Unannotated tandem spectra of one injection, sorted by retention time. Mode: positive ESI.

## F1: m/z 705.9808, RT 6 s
mass/charge    RA
=============================
582.024        0.05
602.022        0.15
644.010        1.00
645.010        0.16
705.979        0.27

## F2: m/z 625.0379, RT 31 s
mass/charge    RA
=============================
477.988        0.05
540.006        0.12
622.029        1.00
623.032        0.18

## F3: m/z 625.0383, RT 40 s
mass/charge    RA
=============================
477.990        0.04
540.006        0.11
622.029        1.00
623.032        0.18

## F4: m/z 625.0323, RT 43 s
mass/charge    RA
=============================
477.990        0.04
540.007        0.11
622.029        1.00
623.032        0.18

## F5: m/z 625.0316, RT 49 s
mass/charge    RA
=============================
477.989        0.04
540.006        0.11
622.029        1.00
623.032        0.16

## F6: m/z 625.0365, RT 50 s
mass/charge    RA
=============================
477.990        0.05
540.006        0.11
622.029        1.00
623.031        0.17

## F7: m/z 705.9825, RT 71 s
mass/charge    RA
=============================
135.003        0.06
602.015        0.13
622.031        0.08
644.013        1.00
645.018        0.09
705.976        0.19

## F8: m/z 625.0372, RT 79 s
mass/charge    RA
=============================
477.989        0.04
540.005        0.12
622.029        1.00
623.032        0.18

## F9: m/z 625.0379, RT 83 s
mass/charge    RA
=============================
540.006        0.12
558.016        0.04
622.029        1.00
623.031        0.17

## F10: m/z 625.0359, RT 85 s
mass/charge    RA
=============================
477.990        0.04
540.007        0.11
622.029        1.00
623.032        0.18

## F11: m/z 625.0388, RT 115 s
mass/charge    RA
=============================
540.006        0.11
622.028        1.00
623.032        0.18

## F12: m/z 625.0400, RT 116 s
mass/charge    RA
=============================
540.007        0.12
622.029        1.00
623.032        0.18

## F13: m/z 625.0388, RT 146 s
mass/charge    RA
=============================
540.006        0.11
622.028        1.00
623.032        0.17

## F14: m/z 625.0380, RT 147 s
mass/charge    RA
=============================
477.990        0.04
540.007        0.12
622.029        1.00
623.031        0.17

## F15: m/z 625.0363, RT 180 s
mass/charge    RA
=============================
477.989        0.05
540.007        0.11
622.029        1.00
623.032        0.18

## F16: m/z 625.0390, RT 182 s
mass/charge    RA
=============================
540.006        0.12
622.029        1.00
623.031        0.18

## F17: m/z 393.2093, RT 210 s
mass/charge    RA
=============================
307.490        0.06
328.002        0.05
393.210        1.00

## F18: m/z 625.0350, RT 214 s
mass/charge    RA
=============================
540.007        0.10
622.028        1.00
623.031        0.17

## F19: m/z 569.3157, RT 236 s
mass/charge    RA
=============================
569.315        1.00

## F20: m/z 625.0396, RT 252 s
mass/charge    RA
=============================
477.990        0.04
540.006        0.11
622.029        1.00
623.032        0.17

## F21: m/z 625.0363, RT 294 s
mass/charge    RA
=============================
477.990        0.04
540.007        0.11
622.029        1.00
623.031        0.19

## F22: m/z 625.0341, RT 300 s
mass/charge    RA
=============================
477.990        0.04
540.006        0.10
622.029        1.00
623.032        0.18

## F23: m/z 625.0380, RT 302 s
mass/charge    RA
=============================
477.989        0.04
540.006        0.11
622.029        1.00
623.033        0.18

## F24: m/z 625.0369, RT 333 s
mass/charge    RA
=============================
540.007        0.11
622.029        1.00
623.032        0.18

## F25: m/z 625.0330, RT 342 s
mass/charge    RA
=============================
477.991        0.05
540.007        0.11
622.029        1.00
623.032        0.17

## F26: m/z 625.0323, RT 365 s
mass/charge    RA
=============================
477.990        0.04
540.007        0.11
622.029        1.00
623.033        0.17

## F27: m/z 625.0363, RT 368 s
mass/charge    RA
=============================
477.989        0.05
540.006        0.11
622.029        1.00
623.032        0.19

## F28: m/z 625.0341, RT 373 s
mass/charge    RA
=============================
477.989        0.04
540.005        0.11
622.029        1.00
623.031        0.17

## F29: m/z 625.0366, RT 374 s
mass/charge    RA
=============================
477.989        0.04
540.006        0.11
622.029        1.00
623.032        0.19

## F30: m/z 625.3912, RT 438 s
mass/charge    RA
=============================
477.989        0.05
540.005        0.12
622.029        1.00
623.032        0.26

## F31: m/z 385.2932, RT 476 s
mass/charge    RA
=============================
324.329        0.11
385.291        1.00

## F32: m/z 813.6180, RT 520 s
mass/charge    RA
=============================
146.981        0.20
184.074        1.00
185.076        0.06
207.998        0.13
605.550        0.05
627.533        0.10
628.537        0.06
629.548        0.04
631.567        0.13
632.574        0.04
751.518        0.13
759.524        0.08
809.592        0.04
810.597        0.18
811.598        0.10

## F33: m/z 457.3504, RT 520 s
mass/charge    RA
=============================
83.085         0.05
454.470        0.05
457.349        1.00

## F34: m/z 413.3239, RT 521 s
mass/charge    RA
=============================
86.097         0.04
163.147        0.04
319.194        0.11
321.203        0.04
337.203        0.10
339.212        0.07
397.434        0.04
413.323        1.00

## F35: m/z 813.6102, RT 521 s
mass/charge    RA
=============================
146.981        0.23
184.073        1.00
185.077        0.05
207.997        0.12
605.551        0.07
627.535        0.09
628.536        0.05
631.566        0.14
751.522        0.08
752.532        0.05
759.524        0.06
810.596        0.24
811.594        0.10

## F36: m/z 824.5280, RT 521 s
mass/charge    RA
=============================
146.983        0.11
184.073        1.00
185.074        0.04
707.495        0.21
708.499        0.09
766.578        0.28
767.577        0.16
768.581        0.06
822.631        0.08

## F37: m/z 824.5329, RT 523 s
mass/charge    RA
=============================
146.981        0.10
184.073        1.00
185.074        0.05
707.499        0.16
708.503        0.05
766.568        0.22
767.571        0.13
822.642        0.07
824.526        0.04

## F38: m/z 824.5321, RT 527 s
mass/charge    RA
=============================
146.980        0.06
184.073        1.00
185.076        0.07
561.533        0.04
707.495        0.14
708.504        0.07
766.574        0.22
767.575        0.12
822.631        0.05

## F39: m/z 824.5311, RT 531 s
mass/charge    RA
=============================
146.982        0.06
184.073        1.00
185.075        0.15
707.498        0.16
708.498        0.10
766.572        0.22
767.578        0.16
822.636        0.11
824.539        0.05

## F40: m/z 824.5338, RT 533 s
mass/charge    RA
=============================
146.982        0.09
184.073        1.00
185.078        0.08
707.495        0.24
708.491        0.07
766.571        0.23
767.574        0.14

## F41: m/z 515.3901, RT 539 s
mass/charge    RA
=============================
284.266        0.05
515.393        1.00

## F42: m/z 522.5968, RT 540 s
mass/charge    RA
=============================
177.014        0.05
184.075        0.10
235.129        0.05
522.599        1.00

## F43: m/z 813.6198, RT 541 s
mass/charge    RA
=============================
146.982        0.13
184.074        1.00
185.075        0.06
207.998        0.12
627.532        0.08
628.538        0.05
631.565        0.08
751.519        0.06
759.528        0.06
810.597        0.09
811.600        0.08

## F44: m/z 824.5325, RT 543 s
mass/charge    RA
=============================
146.981        0.14
184.073        1.00
185.078        0.08
707.496        0.16
708.503        0.08
766.570        0.32
767.577        0.17
822.643        0.08

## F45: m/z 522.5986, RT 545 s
mass/charge    RA
=============================
184.073        0.20
185.073        0.04
298.342        0.04
522.596        1.00

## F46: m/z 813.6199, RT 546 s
mass/charge    RA
=============================
146.982        0.14
184.073        1.00
185.075        0.06
207.998        0.12
605.552        0.05
627.533        0.07
631.566        0.10
751.529        0.04
810.596        0.11
811.601        0.07

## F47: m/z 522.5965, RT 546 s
mass/charge    RA
=============================
184.072        0.12
351.246        0.05
522.596        1.00

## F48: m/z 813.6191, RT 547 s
mass/charge    RA
=============================
146.982        0.12
184.073        1.00
185.076        0.05
207.997        0.12
605.551        0.04
627.531        0.10
628.535        0.04
631.564        0.10
751.517        0.06
759.534        0.05
810.595        0.09
811.603        0.06

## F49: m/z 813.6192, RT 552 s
mass/charge    RA
=============================
146.982        0.14
184.073        1.00
185.077        0.06
207.997        0.11
605.554        0.05
627.531        0.07
631.571        0.09
810.596        0.12
811.603        0.07

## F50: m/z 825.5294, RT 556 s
mass/charge    RA
=============================
146.981        0.08
184.073        1.00
185.077        0.06
707.498        0.18
708.502        0.05
766.570        0.22
767.574        0.11
823.643        0.05

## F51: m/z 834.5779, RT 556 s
mass/charge    RA
=============================
86.098         0.07
146.981        0.32
184.072        1.00
185.075        0.10
207.995        0.15
275.966        0.09
462.335        0.08
649.527        0.05
651.525        0.08
653.550        0.08
654.555        0.07
655.570        0.14
707.490        0.15
708.489        0.06
747.490        0.15
748.485        0.09
749.502        0.06
766.569        0.21
767.571        0.16
775.530        0.13
777.545        0.05
834.587        0.19

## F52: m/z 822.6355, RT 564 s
mass/charge    RA
=============================
146.982        0.10
184.073        1.00
707.498        0.11
760.538        0.05
766.570        0.13
767.568        0.04
819.612        0.05
822.639        0.07

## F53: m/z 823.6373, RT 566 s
mass/charge    RA
=============================
146.981        0.06
184.074        1.00
185.078        0.09
707.499        0.13
766.572        0.13
767.577        0.05
823.643        0.06

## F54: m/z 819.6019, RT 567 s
mass/charge    RA
=============================
146.981        0.04
184.073        1.00
185.077        0.06
631.567        0.24
632.568        0.13
633.577        0.04
635.535        0.06
707.494        0.06
759.529        0.14
760.550        0.04
766.578        0.05
819.606        0.06

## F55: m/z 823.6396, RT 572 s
mass/charge    RA
=============================
146.982        0.07
184.073        1.00
185.077        0.06
707.499        0.11
708.493        0.05
766.573        0.16
767.573        0.08
823.640        0.05

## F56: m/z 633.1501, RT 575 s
mass/charge    RA
=============================
73.046         0.07
223.066        0.08
224.064        0.05
225.063        0.04
226.048        0.03
281.052        0.03
282.054        0.04
283.048        0.04
285.009        0.04
286.010        0.03
287.011        0.05
300.059        0.04
301.058        0.05
311.294        0.02
355.066        0.10
356.077        0.07
357.068        0.13
358.063        0.04
360.032        0.03
361.025        0.06
431.099        0.03
633.148        1.00

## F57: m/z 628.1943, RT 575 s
mass/charge    RA
=============================
223.064        0.47
224.063        0.08
225.043        0.22
226.044        0.11
266.999        0.24
268.004        0.08
281.049        0.27
282.054        0.10
285.011        0.43
286.009        0.10
297.083        0.08
299.062        0.42
300.062        0.11
341.016        0.15
355.071        1.00
356.071        0.43
357.069        0.17
359.025        0.22
360.033        0.09
371.099        0.32
429.090        0.12
625.033        0.09

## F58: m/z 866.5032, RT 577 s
mass/charge    RA
=============================
104.108        0.08
146.982        0.06
184.074        0.06
207.998        0.16
279.268        0.05
303.986        0.09
305.982        1.00
306.980        0.28
307.986        0.07
628.269        0.04
749.518        0.04
766.573        0.04
777.547        0.04
808.574        0.19
810.593        0.10
864.500        0.06
866.496        0.70

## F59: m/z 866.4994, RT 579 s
mass/charge    RA
=============================
104.107        0.12
146.985        0.05
208.000        0.10
289.986        0.06
303.983        0.06
305.981        1.00
306.981        0.20
307.980        0.05
523.296        0.05
597.480        0.04
603.537        0.08
625.521        0.05
628.266        0.09
749.500        0.06
751.512        0.04
808.585        0.12
809.574        0.07
810.593        0.12
811.587        0.04
866.498        0.51

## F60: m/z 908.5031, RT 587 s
mass/charge    RA
=============================
86.095         0.08
104.108        0.05
184.073        0.25
283.019        1.00
305.979        0.71
306.982        0.11
463.225        0.05
627.530        0.06
629.560        0.07
649.523        0.07
650.524        0.05
651.536        0.09
707.495        0.21
708.508        0.14
766.574        0.44
767.580        0.27
768.575        0.10
906.597        0.06
908.515        0.22

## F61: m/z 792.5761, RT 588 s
mass/charge    RA
=============================
184.074        1.00
185.076        0.10
605.550        0.22
606.553        0.10

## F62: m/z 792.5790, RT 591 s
mass/charge    RA
=============================
184.074        1.00
185.076        0.09
605.550        0.26
606.554        0.11
789.618        0.05

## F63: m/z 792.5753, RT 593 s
mass/charge    RA
=============================
184.074        1.00
185.077        0.11
605.550        0.30
606.554        0.13

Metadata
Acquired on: maXis
This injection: blank injection
Sample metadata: method: C18 RP-UPLC, Bruker maXis Impact QTOF; extract: ethanol; material: food
Dataset: ONR - Human Diet - QTOF
Keywords: food
